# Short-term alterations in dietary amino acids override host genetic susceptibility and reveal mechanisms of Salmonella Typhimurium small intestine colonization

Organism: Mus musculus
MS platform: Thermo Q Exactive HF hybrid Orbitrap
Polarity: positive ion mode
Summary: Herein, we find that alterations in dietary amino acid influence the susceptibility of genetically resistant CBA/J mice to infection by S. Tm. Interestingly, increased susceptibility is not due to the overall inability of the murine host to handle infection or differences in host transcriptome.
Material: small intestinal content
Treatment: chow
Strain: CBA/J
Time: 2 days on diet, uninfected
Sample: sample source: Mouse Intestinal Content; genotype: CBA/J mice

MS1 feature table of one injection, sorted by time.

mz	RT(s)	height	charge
74.0964	1	3.3e6	-
92.0372	2	6.7e5	-
107.9668	3	4.2e5	-
74.0964	3	3.4e6	-
107.9668	6	4.0e5	-
107.9668	7	4.4e5	-
92.0372	7	6.8e5	-
116.0706	8	3.7e5	-
74.0964	9	3.4e6	-
107.9668	10	4.3e5	-
74.0964	11	3.5e6	-
102.1279	11	5.6e5	-
74.0964	11	3.3e6	-
92.0372	12	6.2e5	-
102.1278	13	5.8e5	-
116.0706	13	3.9e5	-
92.0372	14	6.4e5	-
107.9668	14	4.4e5	-
74.0964	14	3.4e6	-
74.0964	16	3.4e6	-
102.1279	16	5.7e5	-
92.0372	17	6.8e5	-
107.9668	17	4.3e5	-
118.0862	21	3.5e5	-
74.0964	23	3.4e6	-
74.0964	23	3.4e6	-
74.0964	25	3.4e6	-
74.0964	26	3.5e6	-
92.0372	27	6.7e5	-
116.0706	27	3.7e5	-
102.1279	28	5.9e5	-
107.9668	30	4.2e5	-
92.0373	32	5.8e5	-
107.9668	32	4.3e5	-
74.0964	32	3.4e6	-
92.0372	33	6.6e5	-
107.9668	33	4.3e5	-
74.0964	34	3.5e6	-
92.0373	34	5.9e5	-
74.0964	35	3.3e6	-
74.0964	36	3.5e6	-
107.9668	36	4.3e5	-
74.0964	37	3.4e6	-
116.0706	37	3.7e5	-
74.0964	38	3.5e6	-
107.9668	38	4.3e5	-
92.0373	39	6.4e5	-
107.9668	40	4.3e5	-
102.1279	40	5.8e5	-
74.0964	41	3.4e6	-
107.9668	43	4.3e5	-
74.0964	44	3.4e6	-
74.0964	46	3.4e6	-
107.9668	46	4.1e5	-
107.9669	47	4.1e5	-
74.0964	47	3.4e6	-
116.0706	48	3.6e5	-
74.0964	48	3.3e6	-
107.9668	49	4.3e5	-
102.1279	50	5.8e5	-
74.0964	53	3.3e6	-
107.9668	53	4.5e5	-
74.0964	53	3.5e6	-
102.1279	54	5.5e5	-
74.0964	56	3.4e6	-
92.0373	57	6.5e5	-
92.0372	57	6.7e5	-
107.9668	58	4.4e5	-
74.0964	58	3.4e6	-
107.9668	59	4.2e5	-
74.0964	60	3.4e6	-
74.0964	60	3.2e6	-
74.0964	63	3.5e6	-
74.0964	63	3.3e6	-
107.9668	63	4.3e5	-
92.0373	64	6.0e5	-
102.1279	64	5.6e5	-
107.9668	65	4.2e5	-
74.0964	66	3.3e6	-
74.0964	67	3.4e6	-
107.9668	68	4.2e5	-
74.0964	68	3.3e6	-
74.0964	69	3.4e6	-
74.0964	70	3.4e6	-
406.2436	74	1.2e6	1
480.2804	74	9.2e5	1
448.2905	74	6.9e5	1
464.2855	74	6.2e5	1
538.3223	74	3.5e5	-
654.3321	74	3.6e5	-
390.2485	74	6.6e5	1
403.2327	75	1.8e6	1
476.2855	75	5.6e5	1
436.2541	75	2.7e6	-
269.0808	75	1.4e6	1
510.2911	75	1.2e6	1
526.2860	75	1.1e6	1
92.0372	75	7.9e5	-
564.3016	75	4.2e5	-
548.3066	75	4.0e5	-
235.1693	76	3.5e5	-
418.2434	76	7.5e5	1
420.2228	76	5.7e5	-
316.1754	76	4.3e5	-
330.2638	76	4.1e5	-
360.2379	76	3.8e5	-
304.1754	76	1.1e6	1
346.2224	76	1.0e6	1
434.2384	76	9.4e5	-
350.2172	76	8.4e5	-
508.2754	76	7.6e5	-
437.2575	76	6.0e5	-
566.3172	76	6.0e5	-
404.2278	76	5.7e5	1
554.1760	76	5.6e5	1
550.3223	76	5.5e5	-
248.1493	76	4.7e5	-
494.2595	76	3.7e5	-
624.3591	76	3.7e5	-
582.3121	76	3.5e5	-
364.1964	76	1.2e6	1
420.2590	76	1.1e6	-
492.2803	76	9.6e5	-
494.2960	76	8.5e5	1
288.1805	76	7.9e5	-
367.2842	76	7.7e5	-
438.2334	76	4.7e5	-
584.3277	76	4.4e5	1
490.2647	76	4.4e5	-
504.2802	76	3.6e5	-
289.2737	77	3.4e6	1
360.2016	77	5.2e5	-
306.3002	77	3.5e6	1
432.2381	77	6.9e5	-
522.2910	77	6.6e5	-
470.2597	77	6.2e5	-
158.1541	77	5.4e5	-
462.2696	77	4.5e5	-
118.0650	77	4.4e5	-
568.3329	77	4.4e5	-
467.2684	77	3.8e5	-
322.1860	77	3.2e6	1
337.2347	77	2.3e6	1
482.2596	77	1.4e6	-
396.2228	77	1.2e6	-
448.2540	77	1.1e6	1
350.3264	77	1.0e6	1
295.2268	77	9.8e5	-
376.1965	77	7.6e5	1
405.2101	77	6.8e5	-
195.1381	77	6.7e5	-
506.2961	77	6.3e5	-
450.2333	77	6.0e5	-
478.2647	77	5.6e5	-
255.1591	77	5.4e5	-
339.0533	77	5.0e5	-
91.0546	77	5.0e5	-
302.1962	77	4.9e5	-
404.2642	77	4.6e5	-
244.1544	77	4.0e5	-
538.2859	77	3.9e5	-
434.2748	77	3.9e5	-
213.1486	77	3.7e5	-
387.1801	77	1.9e6	1
361.3140	77	6.8e5	-
81.0704	77	6.1e5	-
153.0911	77	5.9e5	-
171.1016	77	5.3e5	-
173.1174	77	4.3e5	-
380.2278	78	2.2e6	1
306.1910	78	1.6e6	1
339.2529	78	4.8e5	-
271.1540	78	4.7e5	-
179.1067	78	4.7e5	-
367.0118	78	4.3e5	-
223.1693	78	4.3e5	-
520.2753	78	4.2e5	-
209.1537	78	4.1e5	-
404.2068	78	3.0e6	-
261.2213	78	2.5e6	1
97.0650	78	2.1e6	-
111.0804	78	1.6e6	-
466.2647	78	1.5e6	-
359.2903	78	1.5e6	1
356.2794	78	1.3e6	1
99.0442	78	1.2e6	-
113.0596	78	1.2e6	-
464.2491	78	7.9e5	-
409.2262	78	7.9e5	-
422.2383	78	7.5e5	-
121.1012	78	7.2e5	-
593.2759	78	7.1e5	1
101.0598	78	6.6e5	-
141.0911	78	6.5e5	-
374.2172	78	5.1e5	-
546.4001	78	4.4e5	-
139.0754	78	4.3e5	-
105.0699	78	4.2e5	-
277.2163	78	4.2e5	-
556.2965	78	4.2e5	-
